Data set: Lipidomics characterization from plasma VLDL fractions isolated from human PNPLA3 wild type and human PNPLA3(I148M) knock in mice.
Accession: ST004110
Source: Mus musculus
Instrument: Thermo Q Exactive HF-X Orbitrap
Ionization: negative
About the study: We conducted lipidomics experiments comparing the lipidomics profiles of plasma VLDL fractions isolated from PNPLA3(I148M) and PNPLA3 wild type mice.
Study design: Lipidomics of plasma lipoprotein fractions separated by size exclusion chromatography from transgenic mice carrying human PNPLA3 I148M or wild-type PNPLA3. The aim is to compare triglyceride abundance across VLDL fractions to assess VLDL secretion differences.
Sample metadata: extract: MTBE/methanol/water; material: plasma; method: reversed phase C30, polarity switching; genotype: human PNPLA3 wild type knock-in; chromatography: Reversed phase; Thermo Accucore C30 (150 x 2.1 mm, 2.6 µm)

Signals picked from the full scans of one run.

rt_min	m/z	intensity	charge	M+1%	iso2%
1.62	293.1402	1.2e5	-	-	-
1.62	552.9426	4.8e4	-	-	-
1.65	248.9412	1.7e5	-	-	-
1.65	289.0877	1.1e5	-	-	-
1.68	247.7946	4.7e4	-	-	-
1.69	225.7957	1.5e5	-	-	-
1.69	248.9368	7.1e4	-	-	-
1.69	297.9854	6.0e4	-	-	-
1.69	248.8290	5.8e4	-	-	-
1.69	356.9141	5.7e4	-	-	-
1.69	249.1179	5.2e4	-	-	-
1.71	250.9807	6.7e4	-	-	-
1.71	426.8865	5.3e4	-	-	-
1.72	249.0067	1.6e5	-	-	-
1.72	248.9448	1.4e5	-	-	-
1.72	249.9638	5.9e4	-	-	-
1.78	249.2141	5.9e4	-	-	-
1.80	224.8952	7.3e4	-	-	-
1.81	233.1545	6.2e4	-	-	-
1.81	390.8220	5.9e4	-	-	-
1.81	380.9313	5.3e4	-	-	-
1.82	248.9409	1.7e5	-	-	-
1.82	262.9898	5.6e4	-	-	-
1.82	542.8530	4.7e4	-	-	-
1.84	248.9538	2.1e5	-	-	-
1.87	481.9232	5.1e4	-	-	-
1.88	221.8005	1.6e5	-	-	-
1.88	249.0019	1.5e5	-	-	-
1.88	309.1741	8.0e4	-	-	-
1.88	343.9952	5.7e4	-	-	-
1.88	244.0553	4.9e4	-	-	-
1.90	209.0947	5.7e4	-	-	-
1.90	654.8257	5.0e4	-	-	-
1.95	279.1643	6.8e4	-	-	-
1.96	456.8983	6.3e4	-	-	-
1.98	224.9737	1.5e5	-	-	-
1.98	256.9554	1.5e5	-	-	-
1.98	235.9192	8.4e4	-	-	-
1.98	229.0374	6.7e4	-	-	-
1.98	235.9332	6.1e4	-	-	-
1.98	492.8559	5.6e4	-	-	-
1.98	624.8597	5.6e4	-	-	-
1.98	259.9362	5.0e4	-	-	-
1.99	225.8972	1.9e5	-	-	-
1.99	285.9091	9.5e4	-	-	-
1.99	313.1745	6.1e4	-	-	-
1.99	311.1796	5.1e4	-	-	-
2.01	230.9560	1.1e5	-	-	-
2.02	248.9440	1.6e5	-	-	-
2.02	249.0068	1.5e5	-	-	-
2.05	304.9146	5.9e4	-	-	-
2.05	536.9750	5.7e4	-	-	-
2.05	247.1054	5.1e4	-	-	-
2.08	446.9064	7.4e4	-	-	-
2.08	331.9731	6.8e4	-	-	-
2.08	239.9030	5.4e4	-	-	-
2.10	343.9951	5.0e4	-	-	-
2.13	283.1918	9.5e4	-	-	-
2.13	212.9648	6.9e4	-	-	-
2.14	248.9401	1.7e5	-	-	-
2.14	249.1177	6.0e4	-	-	-
2.14	421.2273	4.8e4	-	-	-
2.16	284.9429	5.4e4	-	-	-
2.17	448.0423	6.8e4	-	-	-
2.17	486.9524	5.4e4	-	-	-
2.20	249.0030	1.8e5	-	-	-
2.22	304.9145	4.8e4	-	-	-
2.22	210.8976	4.8e4	-	-	-
2.25	272.8990	7.9e4	-	-	-
2.25	262.9896	5.8e4	-	-	-
2.26	844.9482	7.0e4	-	-	-
2.28	247.7947	5.8e4	-	-	-
2.29	312.9213	5.3e4	-	-	-
2.30	481.9238	6.5e4	-	-	-
2.30	346.9973	5.5e4	-	-	-
2.35	249.0060	2.1e5	-	-	-
2.35	212.8817	1.9e5	-	-	-
2.35	248.8286	6.0e4	-	-	-
2.36	624.8587	5.2e4	-	-	-
2.39	327.1804	1.0e5	-	-	-
2.39	224.9760	8.4e4	-	-	-
2.41	248.9453	2.0e5	-	-	-
2.41	325.1960	5.4e4	-	-	-
2.42	227.9064	8.8e4	-	-	-
2.42	219.0984	6.4e4	-	-	-
2.45	357.9046	1.1e5	-	-	-
2.45	586.8378	4.7e4	-	-	-
2.47	249.0019	1.5e5	-	-	-
2.47	248.8302	6.5e4	-	-	-
2.51	227.0282	8.5e4	-	-	-
2.53	248.9376	8.8e4	-	-	-
2.53	262.9896	5.3e4	-	-	-
2.54	485.1399	9.9e4	-	-	-
2.54	561.8782	5.1e4	-	-	-
2.56	249.0055	1.6e5	-	-	-
2.57	248.9450	1.5e5	-	-	-
2.57	359.9029	5.1e4	-	-	-
2.59	236.9299	1.4e5	-	-	-
2.59	362.8762	1.1e5	-	-	-
2.59	250.9806	7.8e4	-	-	-
